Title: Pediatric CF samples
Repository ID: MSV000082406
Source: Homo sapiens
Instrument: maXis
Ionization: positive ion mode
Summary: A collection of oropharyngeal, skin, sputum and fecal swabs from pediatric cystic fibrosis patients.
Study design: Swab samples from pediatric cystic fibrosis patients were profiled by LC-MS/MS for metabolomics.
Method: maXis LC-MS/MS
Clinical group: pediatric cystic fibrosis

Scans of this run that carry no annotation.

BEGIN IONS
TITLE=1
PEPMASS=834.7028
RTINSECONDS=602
99.0776 12
115.0758 13
133.0847 9
233.1682 17
291.2253 15
309.2769 100
310.2792 25
337.1034 15
367.2614 13
489.3846 14
537.2659 23
639.3421 12
831.6164 10
834.7036 45
END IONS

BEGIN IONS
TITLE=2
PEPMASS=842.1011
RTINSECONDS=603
117.0876 85
157.1181 37
175.1286 100
186.1202 52
215.1428 43
233.1714 80
244.1640 44
273.1852 31
291.2139 47
302.2054 38
389.2526 30
679.4547 33
839.6289 39
842.1007 47
END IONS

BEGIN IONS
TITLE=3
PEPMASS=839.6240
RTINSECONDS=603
117.0876 52
157.1181 63
159.1337 35
175.1294 95
215.1397 34
233.1738 100
273.1855 33
291.2148 55
349.2570 38
407.2950 47
505.3349 37
737.4995 36
837.4624 86
839.6315 76
END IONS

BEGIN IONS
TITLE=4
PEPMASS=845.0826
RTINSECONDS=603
117.0873 33
175.1305 36
186.1192 44
244.1637 29
302.2047 20
331.2260 21
389.2508 27
447.2935 28
505.3333 33
621.4160 25
795.5444 33
842.1018 41
842.6017 80
845.0791 100
END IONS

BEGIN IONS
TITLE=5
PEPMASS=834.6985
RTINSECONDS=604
115.0737 9
157.1174 12
173.1113 9
175.1293 15
184.0717 14
186.1173 9
233.1718 15
309.2755 100
310.2791 28
489.3916 27
537.2648 18
639.3411 14
640.3330 11
834.7109 23
END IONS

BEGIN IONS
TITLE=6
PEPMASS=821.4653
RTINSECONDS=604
184.0719 19
216.1507 8
221.1181 9
233.1701 10
283.2625 11
293.1996 16
337.0993 9
355.0286 36
412.0975 9
481.3519 10
505.3338 9
541.2258 8
819.6171 12
821.4671 100
END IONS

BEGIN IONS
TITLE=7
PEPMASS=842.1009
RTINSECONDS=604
117.0870 59
157.1182 38
175.1289 91
186.1211 62
215.1414 56
233.1718 100
244.1632 58
273.1867 38
291.2129 74
447.2910 42
505.3326 42
737.5015 39
840.1276 41
842.1017 85
END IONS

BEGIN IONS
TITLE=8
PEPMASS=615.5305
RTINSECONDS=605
123.1150 11
133.0821 8
149.1309 14
256.2321 9
265.2474 11
305.2378 10
311.3018 8
331.1497 9
333.2734 15
334.2794 8
335.2182 14
337.2290 9
613.5079 8
615.5319 100
END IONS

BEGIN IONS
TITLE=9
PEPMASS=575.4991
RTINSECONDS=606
97.0600 5
137.1275 6
217.1066 6
259.1653 6
317.1703 100
318.1732 18
337.1033 16
337.1401 7
338.1074 13
365.1299 12
366.1350 10
573.4125 13
573.4716 8
575.5062 32
END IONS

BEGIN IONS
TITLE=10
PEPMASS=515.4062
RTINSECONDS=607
131.0793 8
133.0441 8
173.0732 9
212.1671 7
215.1429 7
231.0980 6
233.1485 45
234.1497 14
255.2285 21
256.2294 6
259.1287 6
275.1917 6
276.1564 7
515.4034 100
END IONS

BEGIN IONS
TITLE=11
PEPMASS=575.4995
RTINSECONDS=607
79.0473 4
111.0373 4
147.1129 7
163.1058 5
195.1089 4
261.1085 13
317.1679 100
318.1755 25
319.1794 13
337.1053 23
365.1378 23
516.3628 4
573.4113 14
575.5013 50
END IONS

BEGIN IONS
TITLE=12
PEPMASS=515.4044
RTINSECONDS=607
83.0768 9
107.0778 8
111.0391 12
129.0513 8
149.0185 10
149.0943 12
226.1798 11
233.1481 35
234.1199 12
259.1249 11
393.3297 8
394.3696 11
422.4688 10
515.4038 100
END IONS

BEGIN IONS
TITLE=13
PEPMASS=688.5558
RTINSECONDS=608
147.1168 8
185.1281 8
211.1457 8
245.1526 8
295.2197 7
311.2912 7
354.2404 9
355.2605 100
356.2632 49
357.2628 10
373.2652 11
403.2411 10
685.5385 11
686.5076 13
END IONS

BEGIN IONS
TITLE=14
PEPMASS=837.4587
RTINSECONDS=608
115.0726 24
117.0866 66
157.1185 29
175.1299 100
215.1621 21
233.1710 76
291.2143 21
309.2765 53
310.2803 20
349.2565 17
447.2921 18
563.3799 21
737.5015 19
837.4595 49
END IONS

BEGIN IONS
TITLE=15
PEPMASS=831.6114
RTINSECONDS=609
101.0897 29
157.1150 30
159.1364 46
175.1291 100
233.1766 84
291.2197 34
309.2780 76
365.1348 35
389.2470 30
505.3354 32
523.3845 29
639.3340 39
829.6215 84
829.6709 47
END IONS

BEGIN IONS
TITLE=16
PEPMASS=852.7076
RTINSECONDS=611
86.0803 5
117.0839 6
161.1150 5
183.2046 4
215.1580 5
239.2017 5
283.2609 100
284.2628 23
337.0974 6
539.3699 5
780.5249 5
781.5540 6
849.6856 6
852.7068 37
END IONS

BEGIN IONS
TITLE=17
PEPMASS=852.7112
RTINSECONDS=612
86.0944 6
127.1430 7
133.0808 15
177.1074 10
255.2265 6
271.2632 9
277.1775 7
283.2579 100
284.2635 6
783.0521 6
835.7001 8
849.7042 7
850.6898 12
852.7147 33
END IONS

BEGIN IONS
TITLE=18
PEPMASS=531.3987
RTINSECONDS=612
96.0843 8
123.1118 8
129.0630 6
231.1806 7
232.1210 7
239.1430 7
249.1408 17
261.1472 7
275.1577 100
276.1618 13
277.1703 6
393.2174 7
411.3620 7
531.4022 28
END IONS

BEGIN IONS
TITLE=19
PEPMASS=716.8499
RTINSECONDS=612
115.0736 18
117.0856 29
175.1305 50
233.1692 20
283.2589 100
285.2169 12
291.2125 17
309.2716 14
315.2910 13
337.1048 31
367.2632 20
563.3799 17
577.5200 17
714.5376 19
END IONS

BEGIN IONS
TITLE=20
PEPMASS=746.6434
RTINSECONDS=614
127.1066 7
175.1083 8
177.1071 15
291.2218 7
309.2762 100
310.2813 24
337.1008 11
349.1886 8
480.3856 7
583.3932 7
743.5229 10
743.5787 10
744.5240 8
744.5707 7
END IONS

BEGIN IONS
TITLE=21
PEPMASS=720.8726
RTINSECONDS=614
115.0705 16
117.0881 36
157.1198 17
175.1302 54
233.1674 42
283.2607 100
284.2626 34
291.2138 29
337.0994 18
389.2488 22
438.2854 15
447.2950 20
505.3318 33
563.3716 18
END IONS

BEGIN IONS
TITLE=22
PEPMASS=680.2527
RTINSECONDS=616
337.1012 46
338.1060 11
365.1328 100
366.1375 23
END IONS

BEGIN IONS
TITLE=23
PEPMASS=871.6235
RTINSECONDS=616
117.0864 79
157.1181 48
175.1279 69
233.1694 86
273.1833 78
291.2098 43
621.4119 25
679.4493 28
680.4684 28
708.6518 35
709.6456 28
738.4924 30
869.1482 37
871.6267 100
END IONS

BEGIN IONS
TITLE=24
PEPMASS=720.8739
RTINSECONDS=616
117.0869 16
157.1184 14
175.1302 32
233.1709 30
244.1626 13
273.1959 8
283.2604 100
389.2504 11
447.2945 12
448.2909 8
505.3398 12
621.4117 9
679.4523 13
717.4984 10
END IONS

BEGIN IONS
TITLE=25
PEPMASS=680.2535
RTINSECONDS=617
337.1026 40
338.1048 11
365.1339 100
366.1382 20
END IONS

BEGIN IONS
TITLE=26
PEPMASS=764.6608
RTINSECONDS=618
283.2604 100
284.2629 25
764.6525 10
END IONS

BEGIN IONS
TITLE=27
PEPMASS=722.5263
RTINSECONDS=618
117.0873 29
157.1191 16
175.1281 17
186.1193 13
233.1714 26
283.2607 100
284.2640 16
291.2117 13
389.2517 9
467.3033 10
563.3739 13
621.4163 13
679.4631 11
720.6323 49
END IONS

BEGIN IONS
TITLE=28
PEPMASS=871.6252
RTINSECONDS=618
115.0722 29
117.0868 48
157.1190 70
175.1294 75
186.1214 51
215.1429 50
233.1715 100
244.1637 40
273.1855 32
291.2155 49
447.2899 38
505.3322 37
869.1470 27
871.6318 73
END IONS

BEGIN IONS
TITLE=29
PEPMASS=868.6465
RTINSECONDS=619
117.0880 70
157.1193 48
175.1292 97
186.1216 41
233.1722 100
273.1827 31
291.2151 55
299.7238 27
349.2538 33
367.2747 26
389.2596 27
563.3849 30
737.4938 26
868.6474 66
END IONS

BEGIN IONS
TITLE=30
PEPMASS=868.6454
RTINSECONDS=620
117.0871 62
157.1188 42
175.1289 100
186.1213 62
215.1415 42
233.1713 91
244.1638 54
291.2115 48
302.2052 43
331.2253 36
447.2955 43
621.4155 42
737.5024 35
868.6415 77
END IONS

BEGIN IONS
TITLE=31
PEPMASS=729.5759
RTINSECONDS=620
158.0767 8
175.1440 7
293.2097 9
321.2560 7
339.2663 18
414.2971 100
415.2990 31
416.3062 7
725.5769 10
726.1646 6
726.5977 14
727.5195 6
727.5739 8
727.6040 9
END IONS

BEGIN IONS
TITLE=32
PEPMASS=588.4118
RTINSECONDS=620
115.0683 34
117.0863 73
175.1275 64
186.1211 35
233.1736 67
248.2466 38
292.1775 36
333.2747 55
365.1287 38
389.2478 57
447.2950 51
505.3315 100
563.3740 76
564.3711 33
END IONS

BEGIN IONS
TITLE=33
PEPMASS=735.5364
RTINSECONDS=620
107.0790 10
133.0817 12
184.0703 27
233.1709 10
271.2640 11
337.0989 12
421.3450 13
422.3600 13
454.2906 100
455.2961 39
691.4775 13
732.5115 16
733.5267 17
735.5355 97
END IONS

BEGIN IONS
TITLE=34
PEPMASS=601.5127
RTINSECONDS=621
145.1163 8
149.1295 10
177.1679 8
196.1485 9
317.1819 14
318.1704 17
319.1836 100
320.1911 12
338.1094 9
345.1951 9
365.1275 25
389.2540 8
599.4626 18
601.5148 59
END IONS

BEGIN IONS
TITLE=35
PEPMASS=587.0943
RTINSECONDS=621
117.0885 52
175.1288 52
186.1175 39
215.1438 38
233.1113 42
233.1710 90
247.2451 61
265.2494 42
291.2057 36
351.2231 62
389.2537 87
447.2929 100
505.3360 78
563.3802 86
END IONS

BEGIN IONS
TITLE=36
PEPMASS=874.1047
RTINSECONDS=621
117.0867 34
175.1301 39
186.1198 49
215.1415 32
244.1647 31
273.1841 37
447.2927 27
505.3347 35
563.3770 35
679.4656 26
737.5020 26
871.1246 39
871.6241 56
874.1027 100
END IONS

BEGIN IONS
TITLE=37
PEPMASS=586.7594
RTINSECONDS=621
117.0870 54
175.1292 64
247.2402 48
265.2516 42
273.1847 36
311.2940 64
312.2944 29
331.2091 46
389.2527 100
409.2683 27
447.2893 53
505.3268 35
563.3802 49
583.4122 25
END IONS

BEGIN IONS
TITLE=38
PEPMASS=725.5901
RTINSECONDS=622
117.0858 10
175.1292 11
233.1707 10
411.3653 9
414.3010 50
447.2894 9
496.3337 9
505.3356 18
621.4134 12
679.4680 10
721.6296 8
722.6226 8
723.5319 9
725.5883 100
END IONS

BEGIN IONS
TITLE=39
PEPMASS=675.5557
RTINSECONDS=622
283.2634 17
284.2591 4
337.1041 40
357.2757 21
358.2797 7
365.1344 100
366.1341 6
END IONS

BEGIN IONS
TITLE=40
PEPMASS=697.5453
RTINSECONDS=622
149.1303 5
209.1171 5
261.1812 4
262.2498 5
309.2763 10
321.2504 4
338.0962 7
358.2808 4
378.3253 4
387.2519 16
397.2660 11
626.4162 6
695.5309 39
697.5403 100
END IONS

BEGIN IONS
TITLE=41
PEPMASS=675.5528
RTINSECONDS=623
283.2615 31
284.2641 5
337.1034 45
357.2778 15
365.1350 100
366.1360 6
END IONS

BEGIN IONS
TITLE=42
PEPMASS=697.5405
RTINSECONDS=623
163.0649 5
175.1461 5
207.1407 6
235.1214 5
261.1035 7
309.2718 7
323.2534 14
337.1016 6
397.2687 16
415.2725 6
626.4167 7
667.7789 6
695.5437 28
697.5485 100
END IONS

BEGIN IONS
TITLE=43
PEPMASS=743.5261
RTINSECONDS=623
115.0709 30
117.0881 63
157.1188 37
166.1249 16
175.1273 31
233.1716 27
234.1756 18
291.2112 31
309.2760 98
389.2590 20
505.3353 32
603.5294 17
737.5046 17
741.5788 100
END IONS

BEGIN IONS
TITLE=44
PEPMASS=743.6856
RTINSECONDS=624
117.1111 50
159.1664 25
175.1680 57
233.2230 42
291.2737 28
309.3431 98
310.3460 25
389.3298 25
447.3780 29
563.4983 30
621.5506 35
679.6027 25
741.7439 100
743.6941 32
END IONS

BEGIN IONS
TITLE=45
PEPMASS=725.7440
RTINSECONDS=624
115.0967 9
157.1546 8
175.1657 10
244.2147 8
273.2466 8
284.3232 8
390.3330 7
414.3876 13
467.4027 7
563.4918 14
621.5568 10
679.6050 10
722.7899 7
725.7428 100
END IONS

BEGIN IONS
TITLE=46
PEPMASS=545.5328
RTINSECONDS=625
98.0815 4
167.1363 6
261.1983 100
262.2021 15
337.1753 19
543.5105 5
545.5306 35
END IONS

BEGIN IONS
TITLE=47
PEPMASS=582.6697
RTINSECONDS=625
247.2952 5
252.3193 12
264.3234 100
265.3262 19
282.3414 19
END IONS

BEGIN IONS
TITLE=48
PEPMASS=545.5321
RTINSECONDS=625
261.2010 100
262.1996 21
337.1746 24
338.1744 5
545.5280 42
END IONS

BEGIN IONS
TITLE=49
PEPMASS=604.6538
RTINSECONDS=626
93.0846 8
136.1484 7
261.1595 9
283.2245 7
317.2428 8
319.2505 18
365.1799 10
365.2126 34
601.5617 6
601.6432 21
602.5434 8
602.6002 9
602.6464 19
604.6559 100
END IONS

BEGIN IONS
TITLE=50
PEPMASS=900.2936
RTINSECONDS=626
133.1106 58
177.1451 27
513.4987 51
514.5113 25
557.5366 66
558.5289 32
601.5756 14
734.6848 14
891.8251 15
893.7504 19
894.2407 17
897.8636 35
897.9652 14
900.2945 100
END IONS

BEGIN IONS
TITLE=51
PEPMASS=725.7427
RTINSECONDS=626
115.0953 14
117.1125 22
157.1529 9
175.1650 8
233.2209 14
251.2404 9
273.2465 9
284.3274 13
397.4651 9
409.8629 9
505.4374 11
679.5996 15
722.7782 10
725.7477 100
END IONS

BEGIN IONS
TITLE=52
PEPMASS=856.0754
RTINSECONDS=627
117.0880 17
133.0837 22
175.1293 20
177.1083 17
221.1295 24
233.1714 18
513.3931 75
514.3927 18
557.4170 72
558.4225 18
601.4468 16
631.8755 18
853.6231 27
856.0782 100
END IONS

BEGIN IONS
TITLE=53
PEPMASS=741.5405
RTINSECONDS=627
117.0879 39
157.1190 34
175.1294 56
215.1437 39
233.1732 100
291.2126 67
389.2481 34
447.2892 33
467.3071 33
505.3344 32
563.3793 39
738.5557 37
739.5438 43
741.5311 33
END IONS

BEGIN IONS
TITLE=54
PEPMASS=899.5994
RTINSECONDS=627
133.0788 16
177.1090 35
207.1375 18
337.0979 17
500.3239 16
513.3951 41
514.3956 19
557.4200 52
558.4182 39
676.3947 22
896.7300 36
897.6733 50
897.7336 26
899.5974 100
END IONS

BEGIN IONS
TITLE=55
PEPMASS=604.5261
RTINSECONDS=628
116.9882 13
197.0786 11
227.1958 13
261.1115 13
319.1848 18
320.2599 15
333.2798 13
365.1294 43
366.1399 25
589.4806 11
601.4078 14
601.5124 27
602.4932 44
604.5262 100
END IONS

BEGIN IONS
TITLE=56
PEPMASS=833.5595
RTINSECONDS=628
133.0822 23
177.1079 36
221.1371 23
309.1862 13
309.2771 22
489.3894 14
513.3915 100
514.3909 30
557.4186 53
558.4190 15
825.0428 15
825.5404 14
827.5222 12
833.5605 86
END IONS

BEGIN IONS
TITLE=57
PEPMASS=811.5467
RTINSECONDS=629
133.0826 24
177.1109 49
249.1124 25
254.1405 19
283.2600 65
293.1385 26
513.3901 91
514.4008 25
557.4166 56
587.8395 23
803.5347 28
808.6874 73
809.6848 42
811.5437 100
END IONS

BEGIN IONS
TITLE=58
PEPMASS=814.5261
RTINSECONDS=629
133.0808 31
177.1083 63
221.1337 24
265.1609 27
293.1378 26
513.3913 100
514.3964 44
557.4189 67
558.4180 29
803.5443 22
811.5420 36
812.0515 92
812.5496 46
814.5223 86
END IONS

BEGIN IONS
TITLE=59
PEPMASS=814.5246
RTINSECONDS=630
133.0822 17
177.1085 33
188.1005 14
221.1341 17
232.1299 16
293.1355 14
513.3911 100
514.3948 30
557.4171 57
558.4216 26
811.5491 28
812.0467 69
812.5480 32
814.5283 71
END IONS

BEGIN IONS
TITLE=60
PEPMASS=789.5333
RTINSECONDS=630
133.0818 27
149.0906 15
177.1069 24
188.1002 17
221.1342 15
293.1366 21
309.2769 100
445.2285 28
513.3928 76
514.3978 25
557.4164 68
558.4175 28
781.5179 19
789.5377 61
END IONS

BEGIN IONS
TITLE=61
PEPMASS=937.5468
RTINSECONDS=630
149.0897 4
175.1315 6
233.1754 8
332.1828 4
349.2474 4
414.0339 4
415.0289 5
429.3008 4
470.1063 4
472.1056 4
933.6655 5
935.5287 9
935.6799 8
937.5471 100
END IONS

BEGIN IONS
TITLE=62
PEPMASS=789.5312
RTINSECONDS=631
89.0549 15
133.0816 46
149.0919 16
177.1086 33
232.1259 15
249.1090 23
293.1363 29
309.2755 56
353.2124 14
513.3928 100
514.3936 38
557.4172 68
558.4276 24
789.5317 53
END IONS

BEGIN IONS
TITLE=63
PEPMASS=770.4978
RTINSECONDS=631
133.0812 34
149.0928 23
177.1108 25
188.1010 18
221.1316 21
249.1087 20
293.1382 28
513.3900 100
514.3904 31
557.4185 66
558.4240 22
767.5138 19
768.0195 27
770.4954 51
END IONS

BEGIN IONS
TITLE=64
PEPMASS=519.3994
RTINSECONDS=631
113.0570 6
121.0922 5
151.1037 5
151.1463 6
152.1019 7
187.1464 5
233.1116 9
235.1258 100
236.1301 6
324.2054 4
451.1999 5
504.4720 8
517.2914 6
517.3806 8
END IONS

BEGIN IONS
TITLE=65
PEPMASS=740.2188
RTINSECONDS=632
117.0865 81
157.1159 62
175.1297 100
206.1366 40
233.1716 93
273.1834 43
291.2156 54
447.2921 60
505.3317 45
563.3757 63
621.4108 49
679.4557 92
737.5034 65
738.5434 99
END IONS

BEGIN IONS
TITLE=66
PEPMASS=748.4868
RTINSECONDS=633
133.0817 25
177.1091 29
210.1138 18
249.1097 29
293.1376 34
309.2761 57
513.3919 100
514.3937 46
557.4210 50
558.4205 26
745.5159 22
746.0081 29
746.6473 29
748.4823 33
END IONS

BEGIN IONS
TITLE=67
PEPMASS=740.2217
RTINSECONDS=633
115.0723 31
117.0880 58
157.1195 35
175.1297 100
186.1211 30
233.1712 99
244.1618 37
291.2143 38
447.2903 40
505.3378 40
621.4147 41
679.4734 38
737.4985 28
738.5478 35
END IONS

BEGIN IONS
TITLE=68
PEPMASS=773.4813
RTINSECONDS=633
188.1008 35
210.1143 29
249.1090 53
513.3934 100
557.4163 51
558.4246 29
769.6137 34
770.0001 58
770.4978 83
770.6268 32
770.9966 82
771.5007 34
771.6122 39
773.4781 70
END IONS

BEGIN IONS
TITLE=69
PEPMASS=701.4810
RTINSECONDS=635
117.0879 20
149.0939 23
166.0823 23
177.1103 21
249.1072 31
293.1389 35
309.2783 65
310.2819 25
513.3901 100
514.3922 42
557.4132 32
697.5573 21
698.5550 54
699.5568 65
END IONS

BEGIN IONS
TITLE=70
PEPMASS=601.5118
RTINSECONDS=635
115.0703 17
261.1091 33
267.1305 65
317.1763 17
319.1890 31
319.2177 38
324.1950 57
325.2054 20
344.1909 21
356.1878 36
365.1317 100
583.4846 28
599.4708 37
601.5157 96
END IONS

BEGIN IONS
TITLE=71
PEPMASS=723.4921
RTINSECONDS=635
133.0807 40
177.1101 22
210.1131 14
249.1084 41
283.2603 100
284.2659 23
293.1343 52
513.3881 81
514.3948 36
557.4183 54
558.4260 18
720.6320 46
721.6349 34
723.4944 26
END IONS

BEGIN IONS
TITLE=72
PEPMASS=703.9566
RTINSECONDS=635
133.0827 16
149.0937 11
177.1088 19
221.1387 14
249.1084 16
293.1389 18
309.2754 29
365.1328 100
366.1362 16
513.3885 34
514.3945 15
557.4181 19
701.5378 10
703.9604 12
END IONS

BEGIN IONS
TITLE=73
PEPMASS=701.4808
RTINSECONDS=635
149.0915 35
177.1081 35
249.1094 48
293.1342 58
309.2730 76
421.3492 18
477.7769 19
513.3900 100
514.3937 31
557.4155 40
697.5462 21
698.5595 52
699.5472 40
701.4827 36
END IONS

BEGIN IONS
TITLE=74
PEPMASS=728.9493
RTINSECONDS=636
232.1257 18
249.1084 12
293.1377 16
502.2607 12
513.3942 56
514.3992 12
557.4231 24
558.4197 17
725.5883 84
725.9772 25
726.4707 23
726.5903 67
726.9686 12
728.9447 100
END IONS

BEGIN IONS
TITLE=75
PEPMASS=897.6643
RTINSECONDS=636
115.0718 51
117.0878 62
157.1177 44
175.1275 75
215.1411 28
233.1705 54
291.2146 45
302.2059 31
349.2525 38
407.3017 34
447.2902 40
616.4596 29
894.7136 29
897.6606 100
END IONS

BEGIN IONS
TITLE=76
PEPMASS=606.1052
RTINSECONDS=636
117.0850 28
175.1269 28
233.1719 43
331.2072 17
365.1317 37
366.1331 20
389.2473 38
447.3043 26
505.3315 34
563.3765 20
602.5088 17
603.4356 100
603.5194 18
604.4406 69
END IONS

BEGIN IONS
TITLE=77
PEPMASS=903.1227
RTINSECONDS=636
117.0872 24
157.1184 38
215.1436 24
233.1723 21
244.1645 24
302.2030 23
331.2260 20
389.2524 26
679.4633 28
737.4908 27
900.1456 50
900.6453 67
901.1418 47
903.1221 100
END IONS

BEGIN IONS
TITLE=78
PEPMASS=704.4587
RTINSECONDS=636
133.0825 16
177.1095 9
221.1375 8
249.1099 23
293.1380 20
309.2750 29
365.1333 100
366.1373 12
513.3915 33
514.3970 14
557.4175 20
558.4221 8
701.4791 8
704.4609 10
END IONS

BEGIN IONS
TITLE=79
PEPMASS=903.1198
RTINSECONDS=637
115.0689 16
117.0889 19
175.1270 19
186.1205 40
233.1731 20
244.1619 25
273.1837 31
447.2966 19
563.3804 14
853.5808 15
900.1414 45
900.6509 70
901.1454 46
903.1275 100
END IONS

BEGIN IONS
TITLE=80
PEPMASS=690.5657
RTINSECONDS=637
161.1284 10
185.1510 6
195.1162 6
249.1028 8
283.2604 8
323.2618 7
337.2428 7
339.3217 8
355.2589 100
356.2562 12
357.2793 12
625.4199 17
687.5045 14
688.5184 10
END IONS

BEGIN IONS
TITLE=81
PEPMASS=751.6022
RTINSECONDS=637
113.0595 8
126.1365 6
169.1248 7
213.1602 12
263.2036 6
309.2802 15
310.2783 26
311.2862 10
563.3563 8
748.9313 6
749.4978 12
749.5935 9
749.8289 7
751.6066 100
END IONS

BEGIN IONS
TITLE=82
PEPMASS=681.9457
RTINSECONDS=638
249.1070 8
293.1340 6
337.1028 47
338.1058 13
365.1344 100
366.1379 26
367.1408 5
513.3906 8
514.3953 4
557.4182 4
END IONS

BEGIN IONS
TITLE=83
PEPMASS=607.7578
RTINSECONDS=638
117.0879 40
157.1186 50
175.1297 53
233.1716 29
244.1628 25
247.2390 32
265.2526 35
311.2934 100
389.2500 49
447.2897 53
503.3160 26
505.3346 49
563.3753 46
604.4493 24
END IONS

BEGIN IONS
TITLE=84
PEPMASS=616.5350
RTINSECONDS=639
133.0773 16
277.2079 13
283.2584 13
307.3091 70
308.3109 37
317.1687 12
318.1772 17
333.2755 45
334.2735 12
613.5083 17
614.4421 15
614.5082 19
614.5934 100
616.5365 63
END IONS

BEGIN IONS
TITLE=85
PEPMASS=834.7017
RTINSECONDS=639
117.0893 8
175.1288 17
177.1099 12
239.1410 8
291.2154 6
307.1856 7
309.2763 100
310.2816 41
311.2786 8
313.1985 7
407.3065 6
447.2857 7
831.6819 15
834.6978 33
END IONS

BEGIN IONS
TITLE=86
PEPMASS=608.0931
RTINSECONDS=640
115.0720 37
117.0868 45
157.1197 19
175.1324 33
233.1698 28
291.2132 25
311.2906 100
313.1982 22
331.2073 21
389.2503 28
447.2920 56
467.3095 19
505.3364 42
563.3771 40
END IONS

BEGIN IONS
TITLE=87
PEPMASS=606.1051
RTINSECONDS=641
115.0726 27
117.0865 58
175.1284 63
233.1723 72
331.2061 35
365.1304 46
389.2479 100
447.2909 76
505.3333 83
506.3313 30
561.3588 33
563.3716 47
603.4318 86
604.4418 33
END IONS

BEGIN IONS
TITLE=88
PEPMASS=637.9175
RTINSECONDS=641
149.0919 24
177.1600 20
210.1158 20
239.1189 62
249.1139 47
265.2469 49
293.1286 40
311.2935 95
325.1958 96
337.1026 100
513.3922 40
514.3928 28
579.4767 22
635.4954 63
END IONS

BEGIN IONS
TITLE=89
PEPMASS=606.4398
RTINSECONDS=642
115.0695 33
117.0865 43
175.1297 74
186.1205 45
233.1706 67
291.2152 46
365.1321 45
389.2480 87
447.2863 94
505.3326 100
561.3570 31
563.3740 62
603.4370 32
604.4401 39
END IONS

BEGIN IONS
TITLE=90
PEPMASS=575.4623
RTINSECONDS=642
262.1031 4
291.1569 5
293.2043 6
319.1851 6
321.2381 70
322.2369 8
323.2603 4
337.1008 22
365.1386 15
366.1313 4
573.4092 3
573.4748 3
575.4588 100
END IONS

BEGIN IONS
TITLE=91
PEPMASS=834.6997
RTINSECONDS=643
115.0695 9
117.0887 7
135.0967 6
175.1292 7
233.1700 9
291.2111 7
309.2757 100
310.2759 49
525.3555 9
674.5254 5
831.5929 10
831.6661 14
832.6760 9
834.6995 32
END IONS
